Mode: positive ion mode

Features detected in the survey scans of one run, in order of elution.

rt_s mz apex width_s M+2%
109 117.936 8.1e0 6 -
109 323.589 1.7e1 4 -
110 229.156 4.7e1 9 -
110 130.968 3.6e1 10 -
111 205.032 1.7e1 5 -
111 241.151 4.4e1 4 -
113 355.071 3.4e1 3 -
113 538.127 2.6e1 2 -
113 124.048 1.7e1 3 -
113 213.124 1.4e1 5 -
113 361.000 1.1e1 4 -
113 234.993 7.1e0 3 -
113 119.050 4.9e1 4 -
113 298.562 2.3e1 4 -
113 666.076 2.2e1 5 -
113 102.093 9.1e0 5 -
114 219.135 3.6e1 2 -
114 137.082 2.3e1 5 -
114 298.573 1.7e1 6 -
114 217.950 2.5e1 5 -
114 102.005 7.1e0 4 -
115 113.964 4.1e1 15 -
115 213.979 1.8e1 4 -
115 124.996 9.1e0 4 -
115 139.009 8.1e0 6 -
115 189.125 3.2e1 3 -
115 157.998 1.4e1 6 -
115 114.973 9.3e0 5 -
116 170.044 4.7e1 4 -
116 143.967 9.0e0 4 -
116 241.155 4.6e1 5 -
116 158.963 4.6e1 18 -
117 322.582 6.1e0 3 -
118 133.106 5.0e1 5 -
118 349.080 3.6e1 4 -
118 260.158 3.1e1 3 -
121 141.960 4.6e1 9 -
121 202.957 1.1e1 4 -
122 128.950 3.1e1 9 -
122 288.199 2.6e1 5 -
122 139.024 9.1e0 6 -
125 613.150 6.1e0 4 -
125 113.966 4.8e1 4 -
126 239.100 1.8e1 3 -
126 158.000 1.3e1 3 -
126 186.957 2.8e1 6 -
126 143.035 9.1e0 4 -
126 326.174 7.7e0 3 -
127 184.059 2.1e1 3 -
128 317.179 8.8e0 4 -
128 130.010 8.1e0 4 -
129 112.960 1.0e1 8 -
129 550.120 8.1e0 5 -
130 154.996 9.9e0 5 -
130 111.982 8.1e0 5 -
130 117.927 7.5e0 4 -
131 114.057 6.8e0 2 -
132 141.959 5.6e1 16 -
132 481.104 3.0e1 4 -
132 186.959 1.9e1 4 -
132 130.004 8.7e0 4 -
133 166.089 7.1e0 2 -
134 268.099 1.0e1 4 -
134 128.951 4.5e1 9 -
135 114.965 8.1e0 6 -
135 334.159 7.1e0 3 -
135 147.086 7.1e0 2 -
136 130.007 1.1e1 4 -
136 151.098 9.2e0 3 -
136 130.971 4.7e1 4 -
136 112.963 1.2e1 7 -
136 143.961 1.1e1 13 -
137 203.145 2.9e1 4 -
137 186.956 2.3e1 4 -
137 132.099 8.1e0 5 -
137 154.972 7.1e0 4 -
139 347.184 1.4e1 3 -
139 159.971 1.1e1 6 -
140 524.225 1.0e1 3 -
140 189.126 3.1e1 3 -
140 389.229 1.0e1 4 -
141 130.967 4.9e1 27 -
141 112.955 1.3e1 7 -
141 102.014 1.1e1 15 -
141 283.127 5.2e1 2 -
143 179.045 1.4e1 4 -
143 297.097 1.1e1 5 -
144 217.160 5.4e1 2 -
144 186.955 2.2e1 3 -
144 318.163 2.0e1 3 -
144 114.970 1.5e1 5 -
146 159.962 1.1e1 7 -
146 111.976 8.1e0 4 -
146 102.090 8.8e0 13 -
146 121.089 6.6e0 5 -
147 187.061 1.7e1 4 -
148 118.086 9.1e0 3 -
148 186.959 2.5e1 3 -
149 158.004 2.6e1 16 -
149 112.961 1.1e1 10 -
149 391.060 7.1e0 3 -
150 338.097 1.3e1 4 -
150 452.158 2.0e1 4 -
151 279.106 2.2e1 4 -
152 111.966 6.1e0 4 -
152 161.000 6.1e0 3 -
153 143.960 7.1e0 4 -
154 103.055 4.5e1 4 -
154 107.049 2.3e1 3 -
154 452.150 1.4e1 5 -
155 398.149 1.4e1 5 -
155 115.964 1.1e1 5 -
155 102.011 1.2e1 5 -
156 111.981 7.1e0 6 -
156 137.063 3.2e1 2 -
156 288.194 8.1e0 2 -
157 158.001 3.1e1 8 -
157 100.508 8.1e0 9 -
157 171.997 7.1e0 3 -
158 130.968 4.9e1 17 -
159 422.155 1.2e1 2 -
159 102.011 1.1e1 8 -
159 154.993 1.1e1 5 -
160 128.951 4.2e1 24 -
160 274.169 1.8e1 2 -
160 318.207 1.3e1 3 -
160 203.141 4.7e1 3 -
160 433.200 1.6e1 5 -
160 265.130 9.1e0 3 -
160 282.156 7.1e0 6 -
161 112.955 1.2e1 8 -
161 111.523 6.1e0 3 -
161 156.969 9.1e0 4 -
161 110.019 8.2e0 4 -
163 149.949 6.1e0 3 -
163 422.155 2.0e1 4 -
163 119.054 7.1e0 5 -
163 423.185 6.7e0 4 -
163 101.044 6.1e0 3 -
165 145.928 1.3e1 6 -
166 246.142 2.9e1 3 -
166 182.982 7.1e0 5 -
167 331.190 9.1e0 5 -
167 141.960 4.3e1 4 -
167 308.086 3.0e1 4 -
167 158.079 2.3e1 4 -
167 242.145 2.0e1 3 -
167 159.027 1.7e1 3 -
168 158.004 3.2e1 5 -
168 139.027 8.1e0 8 -
169 171.993 9.1e0 6 -
169 131.963 6.7e0 4 -
170 102.014 1.2e1 6 -
171 158.007 3.0e1 7 -
171 159.031 1.7e1 3 -
171 215.141 6.2e0 4 -
171 254.094 1.6e1 3 -
171 100.509 1.3e1 2 -
171 231.965 8.0e0 5 -
171 116.976 6.2e0 7 -
172 132.106 2.1e1 4 -
173 114.972 1.1e1 3 -
173 143.960 1.0e1 5 -
173 317.185 8.1e0 3 -
174 159.969 1.2e1 6 -
175 169.977 1.3e1 3 -
175 128.952 4.4e1 46 -
175 247.126 1.5e1 4 -
175 111.982 1.2e1 6 -
176 319.141 4.9e1 3 -
176 112.019 1.3e1 7 -
176 154.996 1.3e1 8 -
176 145.930 1.0e1 3 -
176 158.001 2.8e1 5 -
176 186.958 2.2e1 3 -
177 342.217 2.9e1 3 -
177 135.102 2.5e1 3 -
177 243.138 4.7e1 3 -
178 111.021 2.6e1 32 -
178 229.152 2.3e1 5 -
179 359.229 1.0e1 4 -
179 158.004 3.3e1 18 -
179 115.965 1.2e1 10 -
180 116.068 8.1e0 4 -
180 461.216 1.0e1 3 -
181 112.012 1.0e1 5 -
182 186.955 2.8e1 8 -
182 102.015 1.7e1 8 -
182 169.969 7.1e0 7 -
183 110.020 1.2e1 12 -
184 141.960 4.7e1 14 -
184 116.978 6.1e0 4 -
185 231.170 5.4e1 4 -
186 231.174 5.4e1 3 -
186 100.508 8.1e0 5 -
187 130.967 5.5e1 15 -
187 229.160 4.9e1 5 -
187 116.070 1.2e1 7 -
187 112.013 1.0e1 3 -
188 229.154 4.8e1 4 -
